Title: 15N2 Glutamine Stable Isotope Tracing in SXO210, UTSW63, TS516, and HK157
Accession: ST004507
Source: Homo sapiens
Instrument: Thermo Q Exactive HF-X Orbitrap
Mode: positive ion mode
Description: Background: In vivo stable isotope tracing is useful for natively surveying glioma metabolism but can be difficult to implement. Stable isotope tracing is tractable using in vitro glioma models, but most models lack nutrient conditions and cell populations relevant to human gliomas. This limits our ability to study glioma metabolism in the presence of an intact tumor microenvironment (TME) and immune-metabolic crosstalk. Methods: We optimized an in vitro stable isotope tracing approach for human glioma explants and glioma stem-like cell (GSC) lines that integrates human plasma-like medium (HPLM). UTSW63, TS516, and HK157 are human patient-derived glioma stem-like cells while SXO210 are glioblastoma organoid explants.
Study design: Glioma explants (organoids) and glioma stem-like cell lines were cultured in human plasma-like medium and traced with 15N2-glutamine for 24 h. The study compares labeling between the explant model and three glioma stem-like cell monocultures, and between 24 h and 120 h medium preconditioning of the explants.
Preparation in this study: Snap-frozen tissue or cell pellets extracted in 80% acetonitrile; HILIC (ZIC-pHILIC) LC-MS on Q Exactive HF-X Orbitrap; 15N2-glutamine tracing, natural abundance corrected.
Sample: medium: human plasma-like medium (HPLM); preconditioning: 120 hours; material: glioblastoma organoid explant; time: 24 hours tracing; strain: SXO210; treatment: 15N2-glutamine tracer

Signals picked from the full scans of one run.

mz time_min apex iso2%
138.066 3.73 8.1e4 -
160.901 3.75 1.9e5 -
228.232 3.75 1.7e5 -
514.394 3.75 1.3e5 -
577.518 3.75 1.2e5 -
227.690 3.75 9.1e4 -
227.097 3.75 6.2e4 -
811.669 3.75 5.7e4 -
234.077 3.77 9.8e5 -
226.180 3.77 5.9e5 -
469.234 3.77 4.3e5 -
74.060 3.77 3.5e5 -
101.071 3.77 2.6e5 -
284.294 3.77 2.3e5 -
453.258 3.77 1.8e5 -
340.746 3.77 1.5e5 -
313.176 3.77 8.9e4 -
110.071 3.77 8.9e4 -
762.528 3.77 6.5e4 -
115.086 3.79 1.7e5 -
246.206 3.79 1.5e5 -
238.107 3.79 1.5e5 -
227.633 3.79 1.4e5 -
382.316 3.79 1.3e5 -
660.488 3.79 1.2e5 -
213.159 3.79 8.3e4 -
583.323 3.79 7.4e4 -
631.565 3.79 5.9e4 -
225.197 3.81 3.0e5 -
161.128 3.81 2.9e5 -
87.092 3.81 1.6e5 -
194.154 3.81 1.6e5 -
770.567 3.81 1.4e5 -
169.133 3.81 1.3e5 -
447.116 3.81 1.2e5 -
170.129 3.81 1.2e5 -
527.316 3.81 1.2e5 -
117.102 3.81 1.1e5 -
347.335 3.81 1.0e5 -
166.086 3.81 1.0e5 -
214.983 3.81 8.8e4 -
630.552 3.81 8.3e4 -
274.164 3.81 7.9e4 -
454.374 3.81 7.2e4 -
242.175 3.81 6.7e4 -
702.541 3.81 6.4e4 -
136.112 3.81 6.1e4 -
235.622 3.83 4.4e5 -
341.246 3.83 6.8e4 -
209.041 3.85 3.0e5 -
283.174 3.85 7.0e4 -
813.620 3.85 5.4e4 -
234.206 3.85 4.9e4 -
239.175 3.87 1.3e6 -
154.123 3.87 1.5e5 -
287.051 3.87 1.5e5 -
362.253 3.87 1.2e5 -
94.065 3.87 7.1e4 -
485.387 3.87 6.0e4 -
242.284 3.89 4.6e5 -
78.956 3.89 3.7e5 -
262.201 3.89 2.1e5 -
227.186 3.89 1.5e5 -
858.525 3.89 1.2e5 -
80.948 3.89 9.6e4 -
862.557 3.89 9.6e4 -
326.232 3.89 9.3e4 -
231.123 3.89 8.5e4 -
860.542 3.89 8.2e4 -
336.147 3.89 5.0e4 -
126.055 3.89 4.8e4 -
358.206 3.91 4.6e5 -
210.135 3.91 1.5e5 -
322.301 3.91 1.4e5 -
341.180 3.91 1.4e5 -
304.289 3.91 8.7e4 -
251.054 3.91 7.0e4 -
231.023 3.92 1.0e5 -
245.113 3.92 9.3e4 -
188.092 3.92 7.8e4 -
468.389 3.92 5.6e4 -
144.927 3.94 2.0e5 -
363.308 3.94 1.9e5 -
216.123 3.94 1.6e5 -
546.254 3.94 1.4e5 -
128.071 3.94 7.3e4 -
291.253 3.94 6.9e4 -
392.351 3.94 5.6e4 -
332.242 3.96 9.8e5 -
193.002 3.96 2.6e5 -
210.135 3.96 1.8e5 -
346.222 3.96 1.6e5 -
330.227 3.96 7.5e4 -
74.071 3.96 7.2e4 -
321.297 3.98 1.1e6 -
663.453 3.98 7.9e4 -
316.175 3.98 5.1e4 -
207.017 4.00 2.8e5 -
271.166 4.00 8.9e4 -
364.301 4.00 8.9e4 -
150.107 4.00 8.5e4 -
570.456 4.00 6.5e4 -
134.081 4.00 4.3e4 -
362.305 4.02 8.2e5 -
152.070 4.02 2.5e5 -
150.109 4.02 2.0e5 -
190.107 4.02 1.4e5 -
104.992 4.02 1.3e5 -
123.117 4.02 7.7e4 -
123.080 4.02 7.4e4 -
136.940 4.02 7.1e4 -
150.118 4.02 6.7e4 -
170.096 4.02 6.6e4 -
111.092 4.02 6.6e4 -
371.298 4.02 6.3e4 -
707.541 4.02 6.3e4 -
224.149 4.02 5.0e4 -
150.102 4.02 4.9e4 -
235.080 4.02 4.4e4 -
229.104 4.04 1.3e5 -
202.144 4.04 6.8e4 -
124.039 4.04 5.2e4 -
465.144 4.04 4.4e4 -
194.119 4.06 2.9e5 -
225.197 4.06 1.8e5 -
97.040 4.06 1.1e5 -
174.112 4.06 1.0e5 -
226.144 4.06 9.0e4 -
297.159 4.06 7.1e4 -
432.279 4.06 6.4e4 -
449.205 4.06 4.2e4 -
132.102 4.08 9.9e5 -
91.054 4.08 4.8e5 -
258.170 4.08 2.2e5 -
194.081 4.08 1.0e5 -
193.123 4.08 8.7e4 -
145.133 4.08 8.3e4 -
318.279 4.08 8.2e4 -
151.096 4.08 7.4e4 -
338.290 4.08 7.0e4 -
298.185 4.08 6.3e4 -
512.415 4.08 4.4e4 -
518.222 4.10 4.5e5 -
150.079 4.10 1.4e5 -
438.378 4.10 7.9e4 -
97.065 4.10 6.2e4 -
105.070 4.10 4.5e4 -
118.099 4.12 8.2e4 -
107.085 4.12 5.7e4 -
379.305 4.12 5.6e4 -
121.065 4.12 4.6e4 -
335.110 4.12 4.6e4 -
257.164 4.12 3.9e4 -
146.081 4.14 8.0e4 -
403.180 4.14 6.0e4 -
284.221 4.14 5.9e4 -
241.154 4.14 5.7e4 -
274.165 4.14 3.6e4 -
314.180 4.16 5.0e5 -
176.037 4.16 1.7e5 -
98.060 4.16 9.9e4 -
206.102 4.16 8.7e4 -
250.178 4.16 8.4e4 -
230.248 4.16 8.0e4 -
184.133 4.16 7.5e4 -
410.347 4.16 6.7e4 -
126.066 4.16 6.2e4 -
300.201 4.16 5.8e4 -
200.164 4.18 8.3e4 -
297.144 4.18 7.2e4 -
209.153 4.18 5.7e4 -
431.383 4.18 3.9e4 -
321.263 4.18 3.8e4 -
297.154 4.19 2.1e5 -
155.154 4.19 1.5e5 -
352.305 4.19 9.2e4 -
118.146 4.19 7.5e4 -
249.144 4.19 5.1e4 -
194.119 4.21 1.1e5 -
476.306 4.21 5.2e4 -
394.352 4.21 5.0e4 -
718.534 4.21 4.4e4 -
334.273 4.23 4.3e5 -
203.139 4.23 2.7e5 -
251.160 4.23 1.2e5 -
450.268 4.23 7.3e4 -
118.089 4.23 7.1e4 -
389.230 4.23 6.7e4 -
112.062 4.23 6.4e4 -
216.195 4.23 5.7e4 -
455.225 4.23 3.8e4 -
102.055 4.23 3.5e4 -
200.237 4.25 2.1e5 -
134.071 4.25 5.6e4 -
193.158 4.25 4.5e4 -
149.060 4.25 4.5e4 -
228.123 4.25 4.3e4 -
266.172 4.25 4.2e4 -
101.060 4.25 4.1e4 -
415.231 4.27 4.1e4 -
